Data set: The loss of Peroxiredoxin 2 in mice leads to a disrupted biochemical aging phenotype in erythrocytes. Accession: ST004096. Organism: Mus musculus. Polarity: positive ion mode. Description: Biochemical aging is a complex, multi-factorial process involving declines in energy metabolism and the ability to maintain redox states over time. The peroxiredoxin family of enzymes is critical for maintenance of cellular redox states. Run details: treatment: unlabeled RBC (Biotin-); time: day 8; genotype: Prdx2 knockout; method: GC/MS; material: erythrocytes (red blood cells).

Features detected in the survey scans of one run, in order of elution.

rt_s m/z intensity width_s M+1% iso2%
910 269.1 8.2e4 3 - -
910 205.4 2.0e5 2 - -
910 299.3 7.1e4 2 - -
910 314.2 6.8e4 2 - -
910 75.1 2.5e5 25 - -
910 132.4 1.1e5 2 - -
910 91.2 8.6e4 1 - -
911 266.5 1.4e5 5 - -
911 102.9 6.8e4 7 - -
911 95.0 8.2e4 1 - -
911 313.2 7.9e4 2 - -
911 220.4 7.9e4 4 - -
911 428.5 7.7e4 1 - -
911 340.1 1.4e5 2 - -
911 248.8 1.2e5 2 - -
911 176.2 7.0e4 2 - -
912 89.2 9.9e4 1 - -
912 343.9 6.8e4 2 - -
912 163.1 7.3e4 2 - -
912 91.0 7.1e4 2 - -
912 196.9 7.1e4 2 - -
912 130.2 6.8e4 1 - -
913 205.1 1.7e5 4 - -
913 66.2 6.9e4 1 - -
913 203.8 8.9e4 4 - -
913 77.0 7.8e4 2 - -
913 205.5 2.5e5 3 - -
913 146.4 1.4e5 3 - -
913 118.4 1.1e5 3 - -
913 293.2 8.9e4 1 - -
913 115.1 7.0e4 8 - -
913 280.1 1.9e5 1 - -
913 310.8 7.9e4 1 - -
914 179.1 8.1e4 5 - -
914 69.1 6.8e4 4 - -
914 132.7 1.2e5 1 - -
914 116.9 1.1e5 2 - -
914 297.2 7.0e4 2 - -
914 354.4 9.3e4 2 - -
914 338.9 8.3e4 5 - -
